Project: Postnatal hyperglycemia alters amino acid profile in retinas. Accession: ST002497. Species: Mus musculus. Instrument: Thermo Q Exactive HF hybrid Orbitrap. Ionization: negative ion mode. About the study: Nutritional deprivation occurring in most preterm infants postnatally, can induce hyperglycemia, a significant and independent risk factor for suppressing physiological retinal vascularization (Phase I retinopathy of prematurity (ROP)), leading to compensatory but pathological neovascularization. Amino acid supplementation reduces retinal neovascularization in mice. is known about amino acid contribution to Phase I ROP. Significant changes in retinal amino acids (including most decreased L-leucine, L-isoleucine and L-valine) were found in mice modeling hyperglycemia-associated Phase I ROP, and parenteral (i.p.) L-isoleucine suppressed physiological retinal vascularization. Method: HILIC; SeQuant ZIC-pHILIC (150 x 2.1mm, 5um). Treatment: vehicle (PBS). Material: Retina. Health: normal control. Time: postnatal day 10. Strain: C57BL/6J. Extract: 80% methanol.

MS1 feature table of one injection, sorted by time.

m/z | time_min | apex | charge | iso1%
118.997 | 14.07 | 7.3e4 | - | -
387.045 | 14.07 | 4.7e4 | - | -
294.029 | 14.07 | 2.2e4 | - | -
94.997 | 14.07 | 2.0e4 | - | -
226.941 | 14.07 | 1.7e4 | - | -
271.057 | 14.10 | 5.9e4 | 1 | 11
196.928 | 14.10 | 3.6e4 | - | -
336.887 | 14.10 | 3.2e4 | - | -
96.986 | 14.10 | 2.3e4 | - | -
216.928 | 14.12 | 1.5e5 | - | -
80.964 | 14.12 | 6.4e4 | - | -
149.008 | 14.12 | 4.7e4 | - | -
220.899 | 14.12 | 2.1e4 | - | -
314.880 | 14.12 | 1.6e4 | - | -
332.030 | 14.12 | 1.6e4 | - | -
229.046 | 14.12 | 1.5e4 | - | -
247.057 | 14.14 | 8.8e4 | 1 | 7
238.910 | 14.14 | 5.2e4 | - | -
304.079 | 14.14 | 4.2e4 | 1 | 13
371.538 | 14.14 | 3.8e4 | 2 | 26
184.967 | 14.14 | 2.4e4 | - | -
356.387 | 14.14 | 2.4e4 | - | -
744.085 | 14.14 | 2.1e4 | - | -
288.084 | 14.16 | 8.0e4 | 1 | 11
234.913 | 14.16 | 1.7e4 | - | -
330.901 | 14.16 | 1.6e4 | - | -
200.986 | 14.16 | 1.5e4 | - | -
190.035 | 14.19 | 1.3e5 | 1 | 7
252.924 | 14.19 | 6.6e4 | - | -
224.915 | 14.19 | 5.6e4 | - | -
260.892 | 14.19 | 3.4e4 | - | -
316.034 | 14.19 | 3.2e4 | - | -
158.943 | 14.21 | 1.3e5 | - | -
122.966 | 14.21 | 2.8e4 | - | -
338.066 | 14.21 | 2.3e4 | - | -
536.085 | 14.21 | 2.3e4 | - | -
152.926 | 14.21 | 2.2e4 | - | -
337.000 | 14.21 | 2.1e4 | - | -
156.942 | 14.21 | 1.9e4 | - | -
264.908 | 14.21 | 1.5e4 | - | -
175.024 | 14.24 | 3.8e4 | - | -
162.959 | 14.24 | 3.3e4 | - | -
188.938 | 14.24 | 2.3e4 | - | -
145.051 | 14.24 | 2.2e4 | - | -
192.919 | 14.24 | 1.6e4 | - | -
236.921 | 14.24 | 1.6e4 | - | -
91.029 | 14.26 | 1.8e4 | - | -
259.013 | 14.26 | 1.5e4 | - | -
172.957 | 14.29 | 1.0e5 | - | -
168.980 | 14.29 | 8.2e4 | - | -
270.925 | 14.29 | 4.8e4 | - | -
262.953 | 14.29 | 3.0e4 | - | -
166.956 | 14.29 | 2.2e4 | - | -
314.896 | 14.29 | 1.5e4 | - | -
93.018 | 14.31 | 3.9e4 | - | -
196.928 | 14.31 | 2.7e4 | - | -
374.986 | 14.31 | 2.3e4 | - | -
298.046 | 14.31 | 1.9e4 | - | -
175.998 | 14.33 | 6.8e4 | - | -
187.024 | 14.33 | 1.9e4 | - | -
110.035 | 14.33 | 1.5e4 | - | -
238.900 | 14.36 | 2.6e4 | - | -
318.094 | 14.36 | 2.1e4 | - | -
96.951 | 14.36 | 2.0e4 | - | -
91.039 | 14.38 | 1.8e4 | - | -
205.035 | 14.41 | 1.4e5 | 1 | 8
107.035 | 14.41 | 1.2e5 | - | -
109.040 | 14.41 | 5.1e4 | - | -
275.088 | 14.41 | 4.3e4 | - | -
132.056 | 14.41 | 3.0e4 | - | -
145.051 | 14.41 | 2.6e4 | - | -
163.062 | 14.41 | 1.9e4 | - | -
131.035 | 14.41 | 1.7e4 | - | -
122.035 | 14.41 | 1.7e4 | - | -
313.004 | 14.43 | 4.4e4 | - | -
307.080 | 14.43 | 1.5e4 | - | -
244.952 | 14.46 | 1.1e5 | - | -
322.929 | 14.46 | 1.7e4 | - | -
165.039 | 14.49 | 1.5e5 | 1 | 5
246.061 | 14.49 | 1.3e5 | 1 | 9
588.076 | 14.49 | 9.5e4 | 1 | 19
80.964 | 14.49 | 6.0e4 | - | -
714.245 | 14.49 | 6.0e4 | 1 | 33
93.018 | 14.49 | 4.4e4 | - | -
260.125 | 14.49 | 3.2e4 | - | -
293.534 | 14.49 | 3.1e4 | - | -
94.996 | 14.49 | 2.5e4 | - | -
298.023 | 14.49 | 2.3e4 | - | -
203.042 | 14.49 | 2.3e4 | - | -
673.059 | 14.49 | 2.2e4 | - | -
675.055 | 14.49 | 2.0e4 | 1 | 34
145.051 | 14.49 | 1.8e4 | - | -
296.008 | 14.49 | 1.7e4 | - | -
306.066 | 14.52 | 1.5e5 | 2 | 20
633.127 | 14.52 | 1.4e5 | 1 | 23
254.981 | 14.52 | 6.5e4 | 1 | 8
210.972 | 14.52 | 4.2e4 | - | -
655.109 | 14.52 | 1.9e4 | 1 | 46
731.104 | 14.52 | 1.8e4 | 1 | 33
611.415 | 14.52 | 1.6e4 | - | -
304.078 | 14.54 | 1.7e4 | - | -
229.046 | 14.58 | 2.7e4 | - | -
270.939 | 14.58 | 1.6e4 | - | -
281.015 | 14.61 | 2.3e4 | - | -
482.961 | 14.63 | 1.0e5 | 1 | 10
709.112 | 14.63 | 5.3e4 | 1 | 26
288.949 | 14.63 | 4.6e4 | - | -
98.966 | 14.63 | 2.7e4 | - | -
103.002 | 14.63 | 2.3e4 | - | -
274.141 | 14.63 | 1.7e4 | - | -
275.017 | 14.65 | 3.5e4 | - | -
186.964 | 14.65 | 2.5e4 | - | -
345.024 | 14.65 | 1.6e4 | - | -
204.998 | 14.67 | 1.5e5 | 1 | 7
404.044 | 14.67 | 2.6e4 | - | -
731.094 | 14.67 | 2.0e4 | - | -
314.019 | 14.67 | 1.7e4 | - | -
264.942 | 14.69 | 1.0e5 | - | -
252.914 | 14.69 | 8.0e4 | - | -
348.902 | 14.69 | 3.1e4 | - | -
370.969 | 14.69 | 1.6e4 | - | -
271.925 | 14.69 | 1.5e4 | - | -
273.001 | 14.69 | 1.5e4 | - | -
282.953 | 14.71 | 9.1e4 | - | -
272.914 | 14.71 | 6.7e4 | - | -
93.018 | 14.71 | 4.5e4 | - | -
306.997 | 14.71 | 4.3e4 | - | -
298.027 | 14.71 | 2.9e4 | - | -
372.985 | 14.71 | 1.6e4 | - | -
302.966 | 14.74 | 7.7e4 | - | -
254.903 | 14.74 | 4.6e4 | - | -
320.977 | 14.74 | 3.4e4 | - | -
230.963 | 14.74 | 2.7e4 | - | -
91.039 | 14.74 | 1.7e4 | - | -
194.975 | 14.76 | 8.9e4 | - | -
463.999 | 14.76 | 2.9e4 | - | -
91.036 | 14.76 | 2.0e4 | - | -
308.978 | 14.76 | 1.6e4 | - | -
220.504 | 14.78 | 4.1e4 | - | -
539.985 | 14.80 | 1.1e5 | 1 | 12
194.977 | 14.80 | 1.0e5 | - | -
194.879 | 14.80 | 8.8e4 | - | -
180.521 | 14.80 | 5.0e4 | - | -
198.918 | 14.80 | 2.7e4 | - | -
659.934 | 14.80 | 2.2e4 | - | -
336.016 | 14.83 | 1.5e5 | 1 | 9
79.956 | 14.83 | 4.4e4 | - | -
180.942 | 14.83 | 3.1e4 | - | -
561.966 | 14.83 | 2.9e4 | - | -
286.971 | 14.83 | 2.5e4 | - | -
136.952 | 14.83 | 2.0e4 | - | -
314.877 | 14.85 | 1.4e5 | - | -
176.916 | 14.85 | 1.4e5 | - | -
97.958 | 14.85 | 1.3e5 | - | -
218.905 | 14.85 | 7.6e4 | - | -
456.808 | 14.85 | 5.0e4 | - | -
434.826 | 14.85 | 3.5e4 | - | -
292.895 | 14.85 | 2.8e4 | - | -
167.503 | 14.85 | 2.7e4 | - | -
198.927 | 14.85 | 2.4e4 | - | -
330.842 | 14.85 | 2.3e4 | - | -
433.983 | 14.85 | 2.0e4 | - | -
120.937 | 14.85 | 1.8e4 | - | -
222.862 | 14.85 | 1.6e4 | - | -
254.894 | 14.87 | 6.5e4 | - | -
80.964 | 14.87 | 5.7e4 | - | -
232.883 | 14.87 | 2.0e4 | - | -
316.872 | 14.87 | 1.9e4 | - | -
272.905 | 14.87 | 1.8e4 | - | -
412.844 | 14.87 | 1.5e4 | - | -
338.854 | 14.89 | 2.2e4 | - | -
314.886 | 14.89 | 1.9e4 | - | -
260.873 | 14.91 | 2.6e4 | - | -
290.967 | 14.91 | 2.5e4 | - | -
175.936 | 14.91 | 2.3e4 | - | -
358.841 | 14.91 | 1.9e4 | - | -
434.835 | 14.91 | 1.8e4 | - | -
436.956 | 14.91 | 1.6e4 | - | -
238.891 | 14.93 | 6.6e4 | - | -
152.917 | 14.93 | 2.6e4 | - | -
96.977 | 14.93 | 1.7e4 | - | -
145.050 | 14.93 | 1.5e4 | - | -
158.933 | 14.96 | 9.7e4 | - | -
190.971 | 14.96 | 4.6e4 | - | -
360.024 | 14.96 | 3.0e4 | - | -
216.918 | 14.98 | 1.1e5 | - | -
238.900 | 14.98 | 5.1e4 | - | -
336.868 | 14.98 | 4.6e4 | - | -
214.968 | 15.00 | 8.8e4 | 1 | 5
293.997 | 15.00 | 5.0e4 | - | -
224.906 | 15.00 | 3.1e4 | - | -
96.985 | 15.00 | 1.6e4 | - | -
372.971 | 15.03 | 8.3e4 | 1 | 7
262.057 | 15.03 | 4.2e4 | - | -
260.883 | 15.03 | 2.8e4 | - | -
371.974 | 15.03 | 2.3e4 | - | -
254.991 | 15.03 | 1.9e4 | - | -
314.896 | 15.03 | 1.5e4 | - | -
310.969 | 15.05 | 2.5e4 | - | -
336.877 | 15.05 | 1.9e4 | - | -
168.990 | 15.07 | 2.5e4 | - | -
213.001 | 15.10 | 7.6e4 | - | -
194.946 | 15.10 | 4.8e4 | - | -
310.978 | 15.10 | 2.7e4 | - | -
481.977 | 15.10 | 2.2e4 | - | -
332.960 | 15.10 | 1.8e4 | - | -
190.971 | 15.16 | 1.4e5 | - | -
234.983 | 15.16 | 3.2e4 | - | -
191.065 | 15.19 | 1.1e5 | 1 | 6
604.071 | 15.19 | 8.6e4 | 1 | 18
87.008 | 15.19 | 6.2e4 | - | -
205.035 | 15.19 | 5.5e4 | - | -
301.531 | 15.21 | 2.0e4 | - | -
191.066 | 15.30 | 1.1e5 | 1 | 7
254.913 | 15.30 | 1.7e4 | - | -
484.049 | 15.32 | 6.7e4 | 1 | 18
93.018 | 15.32 | 4.0e4 | - | -
368.999 | 15.32 | 3.5e4 | - | -
506.031 | 15.32 | 2.0e4 | - | -
191.068 | 15.37 | 9.2e4 | - | -
176.935 | 15.37 | 1.6e4 | - | -
174.946 | 15.39 | 1.0e5 | - | -
190.972 | 15.41 | 9.5e4 | - | -
740.188 | 15.41 | 3.5e4 | 1 | 28
369.590 | 15.41 | 3.2e4 | 2 | 32
304.078 | 15.41 | 2.1e4 | - | -
404.131 | 15.41 | 1.5e4 | - | -
196.928 | 15.46 | 3.2e4 | - | -
216.928 | 15.49 | 4.9e4 | - | -
94.996 | 15.49 | 2.5e4 | - | -
180.951 | 15.56 | 3.3e4 | - | -
154.965 | 15.56 | 2.2e4 | - | -
117.018 | 15.58 | 7.1e4 | - | -
118.950 | 15.58 | 4.4e4 | - | -
422.087 | 15.60 | 5.4e4 | 1 | 17
161.008 | 15.60 | 2.2e4 | - | -
158.943 | 15.62 | 1.3e5 | - | -
238.910 | 15.62 | 3.2e4 | - | -
136.961 | 15.67 | 4.1e4 | - | -
190.972 | 15.72 | 4.6e4 | - | -
94.963 | 15.72 | 2.2e4 | - | -
94.997 | 15.72 | 2.1e4 | - | -
252.924 | 15.76 | 2.1e4 | - | -
304.061 | 15.79 | 1.2e5 | 1 | 11
114.935 | 15.79 | 5.2e4 | - | -
93.018 | 15.79 | 4.4e4 | - | -
360.971 | 15.81 | 2.6e4 | - | -
191.065 | 15.86 | 4.1e4 | - | -
147.029 | 15.90 | 6.4e4 | 1 | 7
94.963 | 15.90 | 2.5e4 | - | -
190.972 | 15.97 | 4.2e4 | - | -
204.033 | 16.00 | 2.7e4 | - | -
252.030 | 16.00 | 1.9e4 | - | -
248.023 | 16.02 | 1.2e5 | 1 | 9
191.067 | 16.02 | 4.5e4 | - | -
91.037 | 16.02 | 1.7e4 | - | -
543.966 | 16.02 | 1.7e4 | - | -
289.010 | 16.04 | 2.0e4 | - | -
521.984 | 16.06 | 7.6e4 | 1 | 11
622.992 | 16.06 | 1.7e4 | - | -
190.970 | 16.09 | 3.9e4 | - | -
601.010 | 16.09 | 2.5e4 | 1 | 18
237.007 | 16.09 | 1.5e4 | - | -
98.966 | 16.11 | 2.2e4 | - | -
386.033 | 16.11 | 1.7e4 | - | -
191.068 | 16.13 | 3.3e4 | - | -
116.982 | 16.13 | 2.6e4 | - | -
201.135 | 16.16 | 5.2e4 | 1 | 11
238.870 | 16.16 | 2.9e4 | - | -
234.872 | 16.18 | 2.5e4 | - | -
240.870 | 16.20 | 4.3e4 | - | -
237.871 | 16.20 | 3.1e4 | - | -
239.871 | 16.20 | 2.2e4 | - | -
114.935 | 16.23 | 4.5e4 | - | -
242.872 | 16.23 | 1.7e4 | - | -
91.039 | 16.23 | 1.6e4 | - | -
91.006 | 16.30 | 1.6e4 | - | -
170.996 | 16.32 | 1.9e4 | - | -
254.015 | 16.32 | 1.9e4 | - | -
94.996 | 16.34 | 2.7e4 | - | -
258.903 | 16.34 | 1.5e4 | - | -
124.006 | 16.36 | 1.1e5 | - | -
152.926 | 16.39 | 1.8e4 | - | -
260.892 | 16.41 | 3.1e4 | - | -
328.046 | 16.41 | 1.7e4 | 1 | 23
175.024 | 16.43 | 3.1e4 | - | -
232.924 | 16.46 | 5.0e4 | - | -
264.908 | 16.48 | 4.3e4 | - | -
134.972 | 16.48 | 2.6e4 | - | -
94.963 | 16.50 | 2.7e4 | - | -
98.966 | 16.50 | 2.3e4 | - | -
313.931 | 16.52 | 2.5e4 | - | -
224.915 | 16.55 | 8.7e4 | - | -
184.967 | 16.55 | 7.4e4 | - | -
196.928 | 16.55 | 2.9e4 | - | -
208.934 | 16.55 | 2.5e4 | - | -
192.919 | 16.55 | 2.4e4 | - | -
140.977 | 16.55 | 2.3e4 | - | -
222.914 | 16.57 | 3.6e4 | - | -
294.903 | 16.57 | 2.8e4 | - | -
206.949 | 16.59 | 2.4e4 | - | -
236.921 | 16.59 | 2.3e4 | - | -
204.913 | 16.59 | 1.8e4 | - | -
228.931 | 16.62 | 1.0e5 | - | -
122.966 | 16.64 | 7.0e4 | - | -
174.954 | 16.64 | 3.7e4 | - | -
262.907 | 16.64 | 2.2e4 | - | -
180.957 | 16.64 | 1.7e4 | - | -
146.965 | 16.64 | 1.6e4 | - | -
156.942 | 16.66 | 6.3e4 | - | -
334.896 | 16.66 | 1.9e4 | - | -
173.957 | 16.69 | 5.6e4 | - | -
140.964 | 16.69 | 1.6e4 | - | -
188.939 | 16.71 | 9.4e4 | - | -
96.976 | 16.71 | 7.9e4 | - | -
154.946 | 16.71 | 6.7e4 | - | -
194.939 | 16.71 | 2.4e4 | - | -
235.953 | 16.73 | 9.6e4 | - | -
93.018 | 16.73 | 4.4e4 | - | -
166.956 | 16.76 | 5.2e4 | - | -
194.905 | 16.78 | 1.3e5 | - | -
117.928 | 16.78 | 1.8e4 | - | -
195.905 | 16.78 | 1.6e4 | - | -
272.883 | 16.78 | 1.5e4 | - | -
94.996 | 16.80 | 2.6e4 | - | -
93.018 | 16.85 | 4.3e4 | - | -
461.993 | 16.87 | 1.8e4 | - | -
440.021 | 16.90 | 6.2e4 | - | -
440.011 | 16.90 | 3.2e4 | - | -
145.051 | 16.90 | 1.6e4 | - | -
319.957 | 16.92 | 1.1e5 | - | -
353.034 | 16.92 | 1.6e4 | - | -
320.163 | 16.95 | 1.2e5 | - | -
114.935 | 16.95 | 7.0e4 | - | -
380.029 | 16.95 | 4.7e4 | 1 | 19
173.008 | 16.95 | 3.4e4 | - | -
98.966 | 16.95 | 2.1e4 | - | -
128.526 | 16.97 | 1.0e5 | - | -
343.047 | 16.97 | 8.3e4 | 1 | 20
424.036 | 16.97 | 6.4e4 | 1 | 13
93.018 | 16.97 | 4.5e4 | - | -
398.039 | 16.97 | 4.3e4 | - | -
294.993 | 16.97 | 4.1e4 | - | -
502.013 | 16.97 | 3.4e4 | 1 | 16
512.089 | 16.97 | 3.2e4 | - | -
249.145 | 16.97 | 2.9e4 | - | -
258.061 | 16.97 | 2.3e4 | - | -
441.985 | 16.97 | 1.7e4 | - | -
761.091 | 16.97 | 1.6e4 | - | -
146.045 | 17.00 | 1.2e5 | 1 | 6
172.061 | 17.00 | 1.1e5 | 1 | 9
685.097 | 17.00 | 8.4e4 | 1 | 26
137.531 | 17.00 | 5.5e4 | - | -
80.011 | 17.00 | 4.8e4 | - | -
362.018 | 17.00 | 2.6e4 | - | -
122.992 | 17.00 | 2.3e4 | - | -
478.006 | 17.00 | 2.3e4 | - | -
190.972 | 17.00 | 2.3e4 | - | -
320.373 | 17.00 | 2.0e4 | - | -
358.017 | 17.00 | 1.9e4 | - | -
91.037 | 17.00 | 1.8e4 | - | -
128.071 | 17.00 | 1.7e4 | - | -
128.034 | 17.02 | 7.3e4 | 1 | 7
320.163 | 17.04 | 1.3e5 | 1 | 13
284.041 | 17.04 | 8.1e4 | - | -
196.061 | 17.04 | 7.5e4 | 1 | 12
301.956 | 17.04 | 2.2e4 | - | -
150.521 | 17.04 | 2.2e4 | - | -
213.064 | 17.04 | 2.0e4 | - | -
222.862 | 17.04 | 1.6e4 | - | -
319.957 | 17.06 | 1.2e5 | - | -
304.055 | 17.06 | 5.6e4 | 1 | 15
358.009 | 17.06 | 4.5e4 | - | -
707.079 | 17.06 | 3.5e4 | - | -
191.067 | 17.06 | 3.1e4 | - | -
302.145 | 17.06 | 2.4e4 | - | -
665.120 | 17.06 | 2.3e4 | - | -
91.039 | 17.06 | 2.1e4 | - | -
91.036 | 17.06 | 1.9e4 | - | -
163.062 | 17.08 | 2.0e4 | - | -
423.039 | 17.08 | 1.9e4 | - | -
107.035 | 17.10 | 9.8e4 | - | -
94.992 | 17.10 | 6.1e4 | - | -
83.024 | 17.10 | 5.6e4 | - | -
109.040 | 17.10 | 4.6e4 | - | -
92.024 | 17.10 | 4.5e4 | - | -
132.056 | 17.10 | 2.4e4 | - | -
145.051 | 17.10 | 2.3e4 | - | -
136.051 | 17.10 | 2.2e4 | - | -
91.029 | 17.10 | 2.0e4 | - | -
379.991 | 17.10 | 1.9e4 | - | -
122.035 | 17.10 | 1.8e4 | - | -
82.040 | 17.10 | 1.6e4 | - | -
729.060 | 17.13 | 2.2e4 | - | -
91.005 | 17.13 | 1.9e4 | - | -
434.997 | 17.13 | 1.7e4 | - | -
386.008 | 17.15 | 8.7e4 | 1 | 13
462.003 | 17.15 | 4.6e4 | - | -
209.008 | 17.15 | 2.5e4 | - | -
98.966 | 17.15 | 2.1e4 | - | -
